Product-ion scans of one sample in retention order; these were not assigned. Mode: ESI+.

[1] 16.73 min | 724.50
mz,RelativeIntensity
611.144,0.35
612.144,0.16
616.180,0.54
617.178,0.20
654.127,0.22
655.137,1.00
656.138,0.45
673.147,0.25
701.146,0.61
702.142,0.33

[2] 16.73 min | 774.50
mz,RelativeIntensity
616.178,1.00
617.181,0.41
618.193,0.10
750.052,0.11
751.467,0.16
758.227,0.12
759.232,0.10
760.079,0.12
760.224,0.13
760.463,0.10

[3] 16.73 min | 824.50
mz,RelativeIntensity
554.203,0.14
616.180,1.00
617.180,0.52
654.130,0.14
750.048,0.14
766.018,0.29
767.037,0.20
776.059,0.20
817.457,0.16
818.599,0.15

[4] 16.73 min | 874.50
mz,RelativeIntensity
478.290,0.07
558.296,0.09
614.177,0.13
616.176,1.00
617.176,0.45
618.183,0.14
750.052,0.09
858.581,0.09
860.549,0.07
871.456,0.07

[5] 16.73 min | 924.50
mz,RelativeIntensity
614.183,0.08
615.178,0.05
616.177,1.00
617.181,0.48
618.178,0.14
638.156,0.06
905.481,0.07
906.267,0.05
912.257,0.05
915.450,0.07

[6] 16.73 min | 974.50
mz,RelativeIntensity
616.177,1.00
617.175,0.38
618.185,0.10
654.136,0.36
655.138,0.16
750.049,0.10
964.351,0.27
965.362,0.17
966.345,0.26
967.339,0.19

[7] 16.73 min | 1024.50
mz,RelativeIntensity
616.176,1.00
617.175,0.49
618.186,0.11
1003.420,0.10
1004.287,0.12
1004.542,0.10
1008.471,0.27
1009.455,0.21
1010.458,0.12
1011.461,0.08

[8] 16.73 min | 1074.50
mz,RelativeIntensity
614.178,0.07
615.179,0.07
616.176,1.00
617.176,0.48
618.181,0.10
1053.461,0.07
1064.460,0.08
1065.480,0.09
1069.451,0.11
1072.557,0.06

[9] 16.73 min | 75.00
mz,RelativeIntensity
51.021,0.10
52.999,0.10
53.037,0.12
58.064,0.06
59.048,1.00
60.053,0.17
69.044,0.31
70.064,0.10
72.041,0.07
72.079,0.07

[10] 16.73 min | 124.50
mz,RelativeIntensity
58.064,0.66
59.048,0.33
59.072,0.29
65.038,0.28
73.063,0.47
77.037,0.16
79.053,0.16
108.081,0.14
118.086,1.00
122.097,0.19

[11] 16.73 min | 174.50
mz,RelativeIntensity
73.066,0.39
107.052,0.25
135.045,0.38
135.102,0.50
149.025,1.00
158.154,0.78
159.157,0.25
162.110,0.28
163.043,0.29
170.094,0.24

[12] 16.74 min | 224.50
mz,RelativeIntensity
91.055,0.21
93.070,0.18
133.097,0.20
140.999,0.16
145.101,0.15
149.024,1.00
159.066,0.32
205.160,0.72
219.179,0.23
220.188,0.22

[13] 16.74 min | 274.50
mz,RelativeIntensity
57.069,0.04
121.029,0.04
149.023,1.00
150.026,0.13
158.190,0.03
205.086,0.09
256.298,0.11
259.200,0.03
270.316,0.52
271.319,0.12

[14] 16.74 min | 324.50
mz,RelativeIntensity
109.063,0.21
137.057,0.07
153.054,0.18
181.048,1.00
182.051,0.16
199.058,0.21
255.121,0.57
256.125,0.13
282.276,0.08
311.183,0.11

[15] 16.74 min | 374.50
mz,RelativeIntensity
85.027,0.15
149.021,0.29
351.177,0.49
357.280,0.24
365.290,0.29
366.295,0.12
367.151,1.00
368.154,0.25
369.154,0.13
372.311,0.65

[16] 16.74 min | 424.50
mz,RelativeIntensity
339.270,0.08
357.279,1.00
358.280,0.32
369.280,0.05
375.289,0.14
403.243,0.18
405.108,0.08
410.327,0.14
415.139,0.06
415.282,0.06

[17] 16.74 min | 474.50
mz,RelativeIntensity
184.072,0.22
195.138,0.15
337.275,1.00
338.276,0.25
341.018,0.20
429.088,0.15
445.119,0.22
457.233,0.13
460.283,0.44
461.284,0.21

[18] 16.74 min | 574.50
mz,RelativeIntensity
184.071,0.16
313.274,0.17
499.222,0.23
554.199,0.30
555.190,0.20
558.296,1.00
559.294,0.31
560.296,0.15
564.251,0.17
568.331,0.17

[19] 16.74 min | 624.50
mz,RelativeIntensity
557.162,0.09
558.166,0.06
610.177,0.02
614.180,0.13
615.186,0.06
616.173,1.00
617.179,0.86
618.183,0.31
619.183,0.04

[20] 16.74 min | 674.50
mz,RelativeIntensity
610.143,0.07
614.184,0.07
616.177,1.00
617.183,0.65
618.185,0.26
638.161,0.05
654.136,0.22
655.139,0.08
661.170,0.03
672.144,0.06

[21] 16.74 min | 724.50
mz,RelativeIntensity
611.145,0.28
616.181,0.53
617.172,0.23
654.135,0.21
655.139,1.00
656.135,0.46
657.140,0.13
673.143,0.30
701.146,0.51
702.140,0.32

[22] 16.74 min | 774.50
mz,RelativeIntensity
614.189,0.10
616.175,1.00
617.175,0.46
618.179,0.10
750.033,0.11
751.454,0.19
754.439,0.11
758.230,0.15
760.082,0.10
767.315,0.11

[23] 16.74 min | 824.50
mz,RelativeIntensity
554.198,0.13
616.173,1.00
617.171,0.38
654.130,0.13
750.047,0.16
766.018,0.31
767.019,0.12
776.040,0.15
814.548,0.14
820.554,0.12

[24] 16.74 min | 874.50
mz,RelativeIntensity
478.293,0.08
554.210,0.08
558.286,0.09
616.176,1.00
617.179,0.40
618.185,0.10
750.036,0.10
857.497,0.08
858.574,0.08
869.377,0.13

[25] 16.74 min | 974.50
mz,RelativeIntensity
616.179,1.00
617.183,0.41
654.138,0.39
655.134,0.21
952.371,0.14
964.353,0.35
965.352,0.30
966.349,0.62
967.356,0.27
968.372,0.19

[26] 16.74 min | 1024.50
mz,RelativeIntensity
558.295,0.09
614.181,0.12
616.176,1.00
617.179,0.48
618.184,0.11
654.117,0.08
1004.301,0.10
1008.471,0.22
1010.492,0.11
1011.577,0.07

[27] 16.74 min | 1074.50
mz,RelativeIntensity
615.201,0.05
616.174,1.00
617.177,0.52
618.171,0.14
619.184,0.06
1052.413,0.06
1055.573,0.05
1067.493,0.09
1068.411,0.06
1070.538,0.05

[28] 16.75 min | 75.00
mz,RelativeIntensity
53.002,0.21
53.036,0.07
59.048,1.00
60.052,0.04
61.026,0.17
69.042,0.38
70.065,0.16
71.054,0.07
72.080,0.05
73.066,0.06

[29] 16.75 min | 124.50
mz,RelativeIntensity
58.064,0.68
59.048,0.31
59.072,0.14
65.038,0.25
72.080,0.14
73.064,0.29
91.052,0.17
118.085,1.00
121.028,0.22
122.095,0.18

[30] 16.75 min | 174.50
mz,RelativeIntensity
59.049,0.33
73.065,0.57
117.068,0.38
133.066,0.34
135.044,0.73
135.097,0.43
149.024,1.00
158.155,0.77
163.043,0.56
170.097,0.39

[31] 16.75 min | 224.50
mz,RelativeIntensity
91.053,0.28
93.069,0.25
145.101,0.26
149.023,1.00
159.068,0.33
165.056,0.32
205.158,0.92
217.104,0.32
219.174,0.27
220.181,0.41

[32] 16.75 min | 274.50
mz,RelativeIntensity
57.070,0.04
149.023,1.00
150.026,0.12
158.190,0.03
205.085,0.09
251.198,0.03
256.297,0.06
260.210,0.03
270.315,0.43
271.316,0.10

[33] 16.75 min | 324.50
mz,RelativeIntensity
109.064,0.20
137.059,0.06
153.055,0.20
181.049,1.00
182.052,0.13
199.059,0.21
255.121,0.49
256.126,0.12
282.275,0.07
311.186,0.13

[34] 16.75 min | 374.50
mz,RelativeIntensity
85.029,0.09
149.024,0.16
351.182,0.47
352.180,0.12
357.279,0.24
365.290,0.26
367.154,1.00
368.156,0.28
369.153,0.19
372.313,0.54

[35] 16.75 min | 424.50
mz,RelativeIntensity
339.267,0.09
357.277,1.00
358.281,0.30
375.290,0.14
387.271,0.08
403.244,0.21
404.246,0.08
410.321,0.18
411.336,0.09
415.274,0.09

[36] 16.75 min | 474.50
mz,RelativeIntensity
184.072,0.13
337.273,1.00
338.279,0.26
341.016,0.17
429.088,0.12
445.122,0.14
457.234,0.15
460.283,0.39
461.284,0.16
466.303,0.12

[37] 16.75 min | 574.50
mz,RelativeIntensity
313.271,0.21
499.222,0.30
523.218,0.12
554.196,0.37
555.189,0.21
558.293,1.00
559.296,0.38
560.293,0.20
564.241,0.27
568.330,0.24

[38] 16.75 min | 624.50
mz,RelativeIntensity
557.164,0.09
558.167,0.06
610.182,0.02
614.183,0.14
615.187,0.06
616.176,1.00
617.181,0.80
618.184,0.25
619.184,0.04

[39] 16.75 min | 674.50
mz,RelativeIntensity
610.145,0.08
614.185,0.07
615.184,0.04
616.178,1.00
617.182,0.51
618.184,0.15
638.162,0.06
654.136,0.19
655.139,0.07
672.146,0.05

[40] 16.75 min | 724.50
mz,RelativeIntensity
611.146,0.34
612.144,0.15
616.178,0.61
617.182,0.28
654.132,0.29
655.136,1.00
656.134,0.52
673.144,0.30
701.140,0.63
702.143,0.31

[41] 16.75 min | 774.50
mz,RelativeIntensity
554.203,0.13
616.180,1.00
617.178,0.55
751.461,0.21
755.436,0.18
758.213,0.16
760.073,0.14
760.224,0.13
764.371,0.14
770.507,0.13

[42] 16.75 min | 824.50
mz,RelativeIntensity
610.151,0.11
614.185,0.19
616.173,1.00
617.180,0.46
654.140,0.17
750.037,0.10
766.016,0.16
768.027,0.14
776.055,0.10
810.554,0.10

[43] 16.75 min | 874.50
mz,RelativeIntensity
478.291,0.14
554.204,0.10
558.291,0.12
559.290,0.09
616.175,1.00
617.177,0.45
750.053,0.09
858.585,0.10
862.591,0.19
867.990,0.08

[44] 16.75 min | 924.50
mz,RelativeIntensity
554.211,0.07
614.176,0.07
616.178,1.00
617.182,0.50
618.181,0.10
654.134,0.07
766.028,0.08
903.421,0.08
905.488,0.09
919.520,0.09

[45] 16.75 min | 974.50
mz,RelativeIntensity
610.148,0.18
616.176,1.00
617.175,0.38
654.127,0.47
655.133,0.30
964.352,0.64
965.355,0.23
966.351,0.59
967.350,0.37
968.364,0.17

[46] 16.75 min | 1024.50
mz,RelativeIntensity
554.199,0.11
616.175,1.00
617.175,0.50
655.134,0.10
1004.373,0.09
1007.449,0.09
1008.466,0.11
1009.472,0.15
1016.490,0.08
1022.285,0.11

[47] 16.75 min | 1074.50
mz,RelativeIntensity
614.177,0.10
615.187,0.05
616.175,1.00
617.178,0.50
618.176,0.10
1052.323,0.07
1062.421,0.06
1063.474,0.05
1064.471,0.07
1068.464,0.06

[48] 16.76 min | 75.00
mz,RelativeIntensity
53.001,0.14
53.040,0.05
58.064,0.09
59.049,1.00
60.052,0.12
60.080,0.07
61.037,0.18
69.044,0.29
70.062,0.05
72.080,0.07

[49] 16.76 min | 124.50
mz,RelativeIntensity
58.065,0.47
59.050,0.39
59.072,0.13
65.039,0.19
72.082,0.16
73.065,0.26
106.063,0.12
118.087,1.00
121.031,0.18
122.097,0.15

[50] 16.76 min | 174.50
mz,RelativeIntensity
73.063,0.34
77.039,0.31
91.054,0.33
107.049,0.39
133.064,0.32
135.043,0.77
135.098,0.36
149.022,0.73
158.153,1.00
163.037,0.32

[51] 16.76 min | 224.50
mz,RelativeIntensity
91.052,0.22
93.069,0.33
129.066,0.25
149.022,1.00
159.063,0.34
165.055,0.33
177.056,0.20
205.159,1.00
217.110,0.26
220.181,0.27

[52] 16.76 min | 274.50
mz,RelativeIntensity
57.068,0.03
121.029,0.04
149.022,1.00
150.025,0.13
181.047,0.04
205.085,0.07
256.296,0.08
270.314,0.40
271.314,0.06
272.319,0.03

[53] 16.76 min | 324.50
mz,RelativeIntensity
109.065,0.19
125.059,0.05
137.059,0.08
153.055,0.18
181.050,1.00
182.053,0.14
199.060,0.21
255.124,0.49
256.126,0.13
311.186,0.05

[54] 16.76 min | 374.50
mz,RelativeIntensity
59.050,0.12
85.029,0.13
149.024,0.25
351.181,0.46
357.280,0.19
365.291,0.31
367.154,1.00
368.158,0.27
369.156,0.17
372.314,0.61

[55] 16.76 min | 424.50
mz,RelativeIntensity
339.266,0.10
357.278,1.00
358.281,0.35
369.277,0.07
375.289,0.13
403.246,0.27
405.112,0.10
406.256,0.08
410.327,0.26
411.331,0.09

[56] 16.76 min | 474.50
mz,RelativeIntensity
184.074,0.12
337.274,1.00
338.278,0.28
341.017,0.14
429.088,0.12
445.117,0.13
457.233,0.11
460.279,0.39
461.284,0.21
466.306,0.11

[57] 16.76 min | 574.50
mz,RelativeIntensity
313.275,0.12
499.221,0.29
554.204,0.20
555.190,0.17
555.292,0.11
558.298,1.00
559.305,0.32
560.290,0.20
564.252,0.13
568.339,0.18

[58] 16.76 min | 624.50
mz,RelativeIntensity
557.165,0.09
558.168,0.06
610.183,0.03
614.184,0.14
615.187,0.06
616.176,1.00
617.182,0.71
618.185,0.22
619.187,0.04

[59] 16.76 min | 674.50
mz,RelativeIntensity
610.144,0.06
614.186,0.06
615.186,0.03
616.177,1.00
617.182,0.44
618.185,0.10
638.163,0.06
654.133,0.20
655.140,0.09
672.146,0.06

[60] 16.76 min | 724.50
mz,RelativeIntensity
611.144,0.29
612.138,0.15
616.175,0.57
617.176,0.31
654.128,0.29
655.135,1.00
656.131,0.39
673.143,0.27
701.137,0.66
702.134,0.33

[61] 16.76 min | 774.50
mz,RelativeIntensity
616.177,1.00
617.172,0.52
618.179,0.18
751.456,0.17
752.446,0.11
758.224,0.16
759.221,0.17
761.068,0.12
761.396,0.12
767.313,0.12

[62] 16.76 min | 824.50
mz,RelativeIntensity
616.173,1.00
617.179,0.42
618.182,0.13
654.128,0.27
750.050,0.17
766.025,0.23
776.061,0.21
814.558,0.15
818.600,0.18
819.438,0.14

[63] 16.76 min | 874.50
mz,RelativeIntensity
478.298,0.09
554.203,0.13
558.299,0.20
616.176,1.00
617.178,0.48
618.175,0.11
750.061,0.09
862.429,0.09
866.658,0.09
868.400,0.11

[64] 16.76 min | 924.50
mz,RelativeIntensity
554.209,0.09
558.299,0.08
614.182,0.07
616.179,1.00
617.183,0.41
618.184,0.11
654.133,0.04
906.283,0.08
915.472,0.05
920.232,0.06

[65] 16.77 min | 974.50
mz,RelativeIntensity
616.173,1.00
617.176,0.45
654.131,0.49
953.356,0.20
955.581,0.19
964.346,0.29
965.349,0.23
966.348,0.48
967.341,0.28
968.360,0.20

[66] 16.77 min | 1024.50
mz,RelativeIntensity
554.198,0.11
558.295,0.13
616.174,1.00
617.176,0.47
1002.304,0.10
1004.312,0.12
1007.359,0.11
1008.471,0.18
1009.522,0.10
1010.450,0.12

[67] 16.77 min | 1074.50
mz,RelativeIntensity
554.204,0.06
558.300,0.06
614.182,0.10
616.177,1.00
617.183,0.49
618.179,0.09
1051.334,0.07
1059.270,0.06
1063.583,0.05
1065.468,0.04

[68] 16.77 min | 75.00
mz,RelativeIntensity
53.001,0.07
55.052,0.09
58.027,0.07
59.050,1.00
60.044,0.11
61.027,0.07
61.036,0.10
69.043,0.21
70.062,0.08
73.066,0.07

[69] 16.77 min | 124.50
mz,RelativeIntensity
58.066,0.45
59.050,0.33
59.073,0.15
65.038,0.12
72.080,0.13
73.066,0.12
107.073,0.13
114.094,0.13
118.087,1.00
121.029,0.13

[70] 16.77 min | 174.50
mz,RelativeIntensity
73.064,0.40
91.052,0.28
133.063,0.29
135.044,0.55
135.103,0.35
149.024,0.47
158.154,1.00
162.113,0.31
163.039,0.33
170.095,0.28

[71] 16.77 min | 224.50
mz,RelativeIntensity
91.053,0.29
93.067,0.22
145.098,0.28
149.021,0.81
159.062,0.41
165.052,0.23
205.158,1.00
206.162,0.22
217.108,0.28
220.183,0.43

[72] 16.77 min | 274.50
mz,RelativeIntensity
57.070,0.03
121.029,0.03
149.023,1.00
150.027,0.13
181.050,0.03
201.046,0.05
205.085,0.07
256.302,0.07
270.316,0.31
271.318,0.07

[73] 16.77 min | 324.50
mz,RelativeIntensity
109.066,0.19
137.060,0.08
153.056,0.19
181.050,1.00
182.054,0.11
199.062,0.22
255.125,0.51
256.130,0.08
311.190,0.10
314.343,0.05

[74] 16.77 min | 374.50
mz,RelativeIntensity
149.022,0.18
173.150,0.13
351.175,0.51
357.277,0.26
365.285,0.36
366.291,0.13
367.150,1.00
368.152,0.31
369.148,0.21
372.307,0.53

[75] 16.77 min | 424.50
mz,RelativeIntensity
339.266,0.09
357.279,1.00
358.286,0.25
375.288,0.12
403.249,0.34
404.252,0.10
405.108,0.15
408.308,0.10
410.324,0.24
415.285,0.10

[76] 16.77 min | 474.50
mz,RelativeIntensity
184.073,0.10
306.277,0.10
337.275,1.00
338.276,0.29
341.019,0.16
429.090,0.10
445.122,0.13
460.283,0.42
461.288,0.18
465.343,0.11

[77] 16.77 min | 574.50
mz,RelativeIntensity
313.275,0.09
499.221,0.30
554.202,0.11
555.198,0.08
558.296,1.00
559.299,0.41
560.301,0.20
564.248,0.08
568.342,0.21
569.340,0.13

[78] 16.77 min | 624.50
mz,RelativeIntensity
557.163,0.09
558.169,0.06
610.185,0.02
614.183,0.13
615.184,0.06
616.176,1.00
617.181,0.91
618.184,0.29
619.183,0.04

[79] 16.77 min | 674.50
mz,RelativeIntensity
610.145,0.08
614.183,0.09
615.187,0.04
616.176,1.00
617.182,0.72
618.180,0.17
638.158,0.07
654.133,0.23
655.137,0.11
672.146,0.06

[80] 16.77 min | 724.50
mz,RelativeIntensity
611.144,0.37
616.176,0.58
617.178,0.24
654.126,0.18
655.132,1.00
656.133,0.46
673.139,0.29
676.112,0.15
701.136,0.56
702.139,0.26

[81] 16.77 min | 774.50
mz,RelativeIntensity
554.210,0.11
616.177,1.00
617.180,0.46
750.029,0.12
751.456,0.20
752.468,0.12
758.220,0.15
759.216,0.16
765.413,0.10
770.541,0.10

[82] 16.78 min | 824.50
mz,RelativeIntensity
558.298,0.31
616.180,1.00
617.182,0.54
654.133,0.37
655.133,0.17
766.029,0.29
776.056,0.16
814.531,0.17
817.417,0.16
818.584,0.15

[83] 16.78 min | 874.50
mz,RelativeIntensity
542.326,0.28
554.208,0.11
558.295,0.39
559.306,0.13
614.188,0.10
616.175,1.00
617.177,0.43
654.122,0.10
859.569,0.12
869.481,0.11

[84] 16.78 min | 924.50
mz,RelativeIntensity
554.199,0.10
556.204,0.06
558.294,0.16
559.299,0.05
614.173,0.06
616.177,1.00
617.178,0.47
618.179,0.10
638.157,0.05
654.139,0.08

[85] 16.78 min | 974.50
mz,RelativeIntensity
520.338,0.24
558.289,0.40
616.176,1.00
617.177,0.45
654.133,0.51
655.137,0.23
964.350,0.49
965.357,0.36
966.336,0.72
967.357,0.34

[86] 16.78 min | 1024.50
mz,RelativeIntensity
520.341,0.13
558.296,0.33
559.294,0.11
616.174,1.00
617.176,0.48
618.187,0.13
1003.526,0.11
1004.282,0.14
1004.597,0.10
1008.479,0.15

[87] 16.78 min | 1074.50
mz,RelativeIntensity
558.299,0.31
614.191,0.08
616.180,1.00
617.186,0.47
618.182,0.12
1052.427,0.08
1054.398,0.09
1057.574,0.13
1062.631,0.10
1064.441,0.08

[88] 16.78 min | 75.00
mz,RelativeIntensity
53.001,0.14
53.040,0.06
59.049,1.00
60.051,0.06
60.077,0.10
61.033,0.10
68.047,0.06
69.044,0.24
72.082,0.13
73.060,0.12

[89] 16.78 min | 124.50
mz,RelativeIntensity
58.065,0.49
59.050,0.38
59.072,0.25
65.038,0.19
72.082,0.15
73.065,0.36
108.078,0.13
118.087,1.00
121.028,0.22
122.094,0.17

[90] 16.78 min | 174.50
mz,RelativeIntensity
73.066,0.30
79.053,0.25
105.070,0.25
135.044,0.57
135.104,0.26
149.024,1.00
150.024,0.31
158.097,0.51
158.153,0.81
163.121,0.25

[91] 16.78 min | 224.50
mz,RelativeIntensity
77.039,0.25
91.054,0.29
93.070,0.26
145.100,0.23
149.021,1.00
159.063,0.35
171.096,0.24
177.126,0.25
205.158,0.98
220.177,0.32

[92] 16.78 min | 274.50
mz,RelativeIntensity
57.070,0.04
81.070,0.03
121.029,0.04
149.024,1.00
150.028,0.15
158.190,0.02
205.087,0.06
256.303,0.10
270.317,0.26
271.321,0.06

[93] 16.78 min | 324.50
mz,RelativeIntensity
109.064,0.21
137.058,0.08
153.054,0.16
181.049,1.00
182.051,0.12
199.059,0.22
255.122,0.57
256.125,0.11
304.300,0.06
311.187,0.09

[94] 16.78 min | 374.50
mz,RelativeIntensity
149.022,0.17
173.151,0.11
351.177,0.39
352.180,0.12
357.279,0.18
365.288,0.27
367.150,1.00
368.154,0.29
369.148,0.09
372.306,0.43

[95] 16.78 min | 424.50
mz,RelativeIntensity
339.264,0.12
355.258,0.10
357.276,1.00
358.281,0.31
373.276,0.10
375.285,0.17
403.241,0.38
410.320,0.25
411.328,0.10
415.266,0.12

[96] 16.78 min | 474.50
mz,RelativeIntensity
184.075,0.15
306.278,0.12
337.276,1.00
338.278,0.27
341.018,0.19
445.123,0.13
457.238,0.12
460.284,0.43
461.290,0.20
466.307,0.11

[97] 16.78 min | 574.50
mz,RelativeIntensity
104.106,0.13
184.072,0.07
499.219,0.39
500.223,0.12
558.294,1.00
559.297,0.56
560.297,0.25
561.298,0.08
568.338,0.24
569.340,0.11

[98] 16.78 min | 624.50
mz,RelativeIntensity
557.162,0.09
558.164,0.06
558.299,0.02
610.187,0.03
614.182,0.13
615.186,0.06
616.174,1.00
617.180,0.67
618.181,0.24
619.185,0.04

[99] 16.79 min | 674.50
mz,RelativeIntensity
610.143,0.07
614.180,0.07
615.181,0.03
616.175,1.00
617.180,0.51
618.183,0.11
638.163,0.05
654.131,0.21
655.138,0.09
672.141,0.06

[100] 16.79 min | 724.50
mz,RelativeIntensity
558.295,0.20
611.150,0.32
616.182,0.59
617.183,0.27
654.132,0.29
655.138,1.00
656.138,0.46
673.144,0.31
701.145,0.57
702.139,0.33

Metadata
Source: Homo sapiens
MS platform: TripleTOF 5600+
Study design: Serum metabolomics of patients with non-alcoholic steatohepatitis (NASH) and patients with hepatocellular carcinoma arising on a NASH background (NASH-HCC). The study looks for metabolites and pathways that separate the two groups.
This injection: clinical group: NASH with hepatocellular carcinoma; method: SWATH positive mode; material: serum
Dataset: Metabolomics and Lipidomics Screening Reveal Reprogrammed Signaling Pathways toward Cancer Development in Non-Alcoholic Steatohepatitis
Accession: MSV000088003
